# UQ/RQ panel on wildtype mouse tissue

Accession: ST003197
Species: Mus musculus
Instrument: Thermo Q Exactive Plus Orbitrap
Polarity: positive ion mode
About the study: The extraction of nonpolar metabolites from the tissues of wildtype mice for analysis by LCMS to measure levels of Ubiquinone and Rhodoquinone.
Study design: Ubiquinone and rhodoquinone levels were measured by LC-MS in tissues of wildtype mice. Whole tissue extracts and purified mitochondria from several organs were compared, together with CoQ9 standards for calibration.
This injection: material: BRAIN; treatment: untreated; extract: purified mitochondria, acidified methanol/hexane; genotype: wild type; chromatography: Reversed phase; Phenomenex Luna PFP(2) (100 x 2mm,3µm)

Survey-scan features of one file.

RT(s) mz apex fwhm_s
199 876.561 1.7e5 63
201 866.517 5.2e4 9
201 883.516 4.5e4 5
201 861.519 6.0e4 25
201 912.556 5.0e4 4
201 894.475 3.8e4 26
203 850.532 6.3e4 21
203 802.562 4.7e4 25
204 799.573 1.1e5 8
205 738.576 4.7e4 17
205 896.492 4.5e4 43
206 891.452 7.2e4 43
207 907.489 7.1e4 13
207 861.501 5.6e4 9
207 906.495 7.1e4 32
207 831.561 5.0e4 25
207 817.549 4.0e4 10
208 760.873 6.9e4 15
208 708.536 4.3e4 15
210 892.459 5.7e4 16
211 875.491 1.1e5 95
211 890.445 1.1e5 23
212 799.582 1.1e5 9
213 824.540 3.8e4 3
215 759.611 1.5e5 11
215 600.510 7.0e4 26
215 748.603 5.7e4 37
215 867.529 3.8e4 23
215 832.264 5.5e4 6
216 742.580 5.7e4 4
217 836.212 6.9e4 21
217 863.547 4.5e4 48
217 902.569 1.5e5 106
218 874.723 8.5e4 26
218 802.559 4.2e4 15
218 625.518 1.8e5 110
218 907.510 6.5e4 3
218 821.579 6.3e4 10
219 877.561 8.5e4 75
219 892.459 5.6e4 10
219 878.540 4.4e4 11
219 833.245 4.2e4 68
220 759.627 1.6e5 22
221 775.549 6.7e4 5
221 886.552 1.0e5 65
221 907.494 6.5e4 6
221 852.508 4.1e4 33
222 882.502 6.0e4 24
222 866.528 5.4e4 34
223 851.528 4.1e4 14
224 864.552 3.8e4 10
224 862.547 7.2e4 6
224 891.460 5.7e4 10
224 896.499 4.1e4 5
225 850.542 6.4e4 8
225 893.474 4.5e4 4
226 880.500 1.4e5 100
226 862.535 7.2e4 39
226 782.330 5.9e4 25
226 852.522 4.6e4 8
227 626.523 9.2e4 99
227 892.482 4.7e4 6
227 870.540 4.1e4 10
229 814.544 1.2e5 9
229 912.561 5.0e4 31
229 864.553 3.7e4 4
229 700.566 5.4e4 7
230 882.497 4.4e4 3
230 765.534 4.0e4 22
230 903.570 6.1e4 9
230 842.563 5.7e4 37
231 860.518 1.0e5 3
233 900.554 5.5e4 57
233 928.597 3.9e4 8
234 600.500 6.0e4 5
234 800.568 5.8e4 7
234 860.616 1.2e5 5
234 857.579 1.1e5 8
235 752.416 5.2e4 4
235 882.598 6.7e4 9
235 951.760 5.6e4 14
235 613.555 4.4e4 7
236 734.297 1.8e5 11
236 767.568 1.7e5 97
236 760.214 1.4e5 14
236 858.738 8.4e4 13
236 922.721 7.3e4 6
236 829.705 5.6e4 11
236 822.610 1.7e5 15
236 734.842 1.6e5 15
236 761.875 1.4e5 13
236 782.808 1.4e5 12
236 898.727 1.1e5 15
236 801.682 9.1e4 6
236 782.187 8.0e4 8
236 810.911 6.5e4 7
236 637.555 4.2e4 7
237 821.594 1.2e5 8
237 950.755 1.2e5 14
237 884.746 9.7e4 14
237 924.740 8.9e4 10
237 953.773 7.6e4 11
237 977.773 5.9e4 16
237 901.563 5.5e4 15
237 861.614 1.1e5 9
237 761.358 1.0e5 9
237 872.711 8.2e4 12
238 866.663 4.9e4 6
238 764.605 1.8e5 7
238 772.582 1.6e5 10
238 764.505 1.1e5 6
239 859.527 9.1e4 3
239 823.601 7.0e4 14
239 721.562 1.4e5 11
239 695.502 1.3e5 5
239 952.774 1.2e5 14
239 800.607 9.0e4 6
239 742.570 9.0e4 11
240 726.581 6.8e4 4
240 912.742 6.3e4 12
241 860.620 1.6e5 10
241 717.563 1.5e5 23
241 708.557 1.0e5 3
241 742.578 9.1e4 18
241 824.616 5.6e4 10
242 818.581 1.2e5 9
242 822.599 1.2e5 5
242 743.572 5.8e4 16
242 914.756 5.6e4 15
242 815.541 4.5e4 3
242 750.540 1.2e5 6
243 671.504 7.2e4 6
243 862.627 6.2e4 3
243 876.715 5.6e4 4
244 898.747 7.2e4 5
244 976.773 9.0e4 12
244 928.775 8.4e4 3
244 679.485 7.9e4 8
244 892.668 5.7e4 13
245 634.453 1.3e5 14
245 677.502 8.4e4 3
245 950.773 8.2e4 4
246 840.535 1.5e5 6
246 635.457 9.8e4 4
246 601.942 4.0e4 10
246 647.497 3.7e4 6
247 615.626 4.7e4 3
247 764.523 1.3e5 8
247 645.493 7.1e4 6
247 689.517 6.4e4 10
247 623.447 5.1e4 10
248 678.479 1.5e5 19
248 631.361 1.2e5 2
248 644.498 1.2e5 28
248 722.503 1.2e5 5
248 658.505 1.0e5 11
248 765.517 8.3e4 8
248 645.481 6.5e4 6
248 637.467 4.3e4 11
248 606.970 4.2e4 9
248 623.456 4.1e4 7
248 646.472 3.9e4 11
249 672.523 1.8e5 14
249 642.510 1.5e5 18
249 677.504 1.2e5 10
249 600.470 1.1e5 22
249 614.479 1.0e5 9
249 612.505 1.0e5 11
249 681.483 8.9e4 12
249 876.660 8.6e4 7
249 693.523 8.6e4 6
249 920.695 8.4e4 10
249 615.468 7.4e4 6
249 610.617 6.8e4 20
249 601.445 6.6e4 8
249 723.522 5.9e4 10
249 714.536 5.7e4 4
249 635.987 5.2e4 12
249 890.649 4.8e4 6
249 626.486 4.4e4 2
249 692.524 4.4e4 9
249 906.526 7.4e4 5
249 616.465 7.2e4 19
249 964.721 6.7e4 11
249 659.490 5.6e4 8
249 878.491 5.6e4 4
249 670.519 5.2e4 8
250 688.520 1.2e5 19
250 601.460 6.3e4 15
250 698.535 6.2e4 13
250 603.455 1.6e5 14
250 722.516 1.3e5 5
250 603.966 1.2e5 14
250 665.464 9.5e4 12
250 707.024 7.7e4 12
250 857.514 7.3e4 9
250 794.084 7.2e4 7
250 660.492 6.6e4 16
250 830.591 6.6e4 4
250 687.533 6.3e4 11
250 867.645 6.2e4 8
250 610.497 6.0e4 7
250 665.008 6.0e4 10
250 602.466 5.3e4 6
250 654.528 4.9e4 5
250 649.397 3.8e4 2
251 619.457 9.0e4 11
251 656.535 7.2e4 2
251 723.046 6.6e4 10
251 904.698 6.5e4 12
251 649.493 4.9e4 10
252 694.029 6.8e4 9
252 781.085 5.5e4 8
252 810.106 5.3e4 16
252 775.575 4.6e4 4
252 608.473 4.5e4 10
252 700.554 9.3e4 9
252 802.595 5.3e4 10
252 839.128 4.3e4 15
253 817.471 7.7e4 10
253 925.672 5.4e4 14
253 948.724 5.2e4 10
253 738.513 5.2e4 4
253 714.547 4.9e4 6
253 743.560 4.4e4 5
253 638.550 3.8e4 6
253 856.514 1.1e5 8
253 648.481 1.1e5 13
253 736.044 8.1e4 12
253 868.659 7.2e4 5
253 640.544 6.6e4 10
253 752.067 6.0e4 12
253 730.422 5.3e4 3
253 868.147 3.9e4 12
255 680.476 1.6e5 16
255 736.564 1.3e5 4
255 764.552 1.1e5 3
255 678.002 7.8e4 14
255 860.666 6.2e4 6
255 610.506 5.5e4 5
255 789.645 5.3e4 4
255 968.675 4.6e4 10
255 781.095 4.5e4 4
255 926.746 4.2e4 4
255 682.512 4.2e4 4
255 894.679 4.1e4 7
255 613.510 3.7e4 12
255 700.542 1.1e5 9
255 674.515 7.7e4 10
255 901.738 5.8e4 4
255 924.648 5.4e4 6
255 865.658 4.5e4 6
255 696.604 3.9e4 4
256 721.569 1.1e5 2
256 699.532 3.8e4 6
257 765.065 7.1e4 12
257 867.659 6.0e4 8
257 903.648 5.1e4 5
257 794.088 7.1e4 12
257 816.630 6.6e4 6
257 744.458 4.7e4 2
258 708.485 1.5e5 20
258 618.585 1.3e5 4
258 934.611 1.1e5 7
258 652.554 8.7e4 13
258 802.665 8.4e4 4
258 726.608 8.0e4 3
258 684.561 7.1e4 12
258 771.583 6.9e4 9
258 823.102 6.6e4 10
258 644.601 6.5e4 3
258 774.447 5.3e4 10
258 622.542 5.3e4 11
258 645.499 5.2e4 11
258 881.136 5.1e4 9
258 844.616 5.1e4 12
258 910.668 5.0e4 10
258 724.612 4.6e4 4
258 692.563 4.1e4 4
258 675.516 3.9e4 15
258 907.669 3.8e4 4
258 695.598 3.8e4 6
258 838.630 1.6e5 6
258 656.507 1.6e5 6
258 837.609 1.3e5 5
258 862.627 9.6e4 4
258 896.683 7.7e4 6
258 859.627 6.4e4 7
258 852.126 6.1e4 9
258 701.547 5.6e4 16
258 990.696 5.2e4 4
258 918.686 4.8e4 4
258 992.742 4.4e4 13
258 775.626 4.2e4 4
258 653.565 4.0e4 5
258 930.683 3.8e4 5
259 736.577 1.6e5 2
259 788.635 1.6e5 6
259 901.763 1.4e5 2
259 864.641 1.1e5 6
259 880.638 1.1e5 11
259 763.601 9.0e4 4
259 843.690 8.1e4 6
259 654.571 6.9e4 4
259 839.647 6.7e4 8
259 670.529 5.8e4 9
259 689.519 5.7e4 12
259 803.557 5.6e4 3
259 946.696 5.1e4 9
259 871.721 4.8e4 4
259 888.635 4.8e4 4
259 870.699 4.6e4 6
259 908.673 4.4e4 6
259 740.616 4.4e4 4
259 976.756 4.1e4 5
259 705.496 4.0e4 2
259 968.698 3.9e4 4
259 896.155 3.7e4 7
260 710.491 1.9e5 2
260 662.511 1.2e5 11
260 638.572 1.2e5 5
260 602.590 1.1e5 4
260 615.368 9.8e4 2
260 766.647 9.7e4 4
260 852.641 8.9e4 7
260 868.674 7.4e4 7
260 608.552 7.3e4 4
260 873.636 6.6e4 7
260 895.676 5.7e4 4
260 909.676 5.7e4 13
260 687.400 5.3e4 6
260 630.497 5.1e4 10
260 879.593 4.9e4 10
260 872.634 4.6e4 6
260 938.712 4.3e4 7
260 956.728 4.2e4 14
260 883.688 4.0e4 6
260 892.699 4.0e4 9
260 615.487 3.9e4 10
260 898.715 3.8e4 6
260 917.682 6.2e4 8
260 704.527 5.9e4 12
260 779.093 5.1e4 9
260 680.582 4.5e4 7
260 663.014 4.3e4 11
261 694.605 7.0e4 14
261 768.644 7.0e4 5
261 649.535 3.7e4 6
261 752.524 1.7e5 7
261 847.632 1.4e5 2
261 642.213 5.2e4 2
261 860.660 5.0e4 7
261 861.497 4.7e4 20
261 939.687 4.6e4 4
261 842.668 4.3e4 6
261 718.545 4.3e4 8
261 972.744 4.1e4 14
261 874.140 3.9e4 7
261 830.118 3.9e4 7
261 611.358 3.7e4 6
262 792.686 1.7e5 5
262 726.500 1.7e5 2
262 807.111 1.7e5 7
262 766.535 6.7e4 7
262 721.055 6.5e4 10
262 815.666 6.2e4 6
262 843.634 4.9e4 4
262 888.652 4.7e4 5
262 708.605 3.9e4 9
263 836.659 1.9e5 4
263 769.519 1.2e5 3
263 650.545 5.4e4 7
263 695.601 4.2e4 6
263 751.609 3.8e4 4
264 836.130 1.2e5 6
264 711.440 1.1e5 3
264 684.540 9.8e4 4
264 893.686 6.8e4 7
264 784.562 6.5e4 4
264 758.580 6.2e4 4
264 858.643 5.6e4 4
264 984.770 5.3e4 4
264 876.653 5.1e4 8
264 882.715 4.7e4 6
265 647.620 1.6e5 3
265 786.599 1.2e5 4
265 664.618 9.7e4 6
265 865.155 9.0e4 5
265 918.725 4.6e4 4
265 616.617 4.3e4 4
265 770.627 4.2e4 2
265 698.553 4.0e4 5
265 817.458 9.0e4 9
265 894.173 5.5e4 6
265 689.527 4.1e4 4
265 605.543 3.8e4 10
265 946.717 3.7e4 4
266 615.638 9.1e4 16
266 627.417 7.9e4 4
266 621.449 6.5e4 4
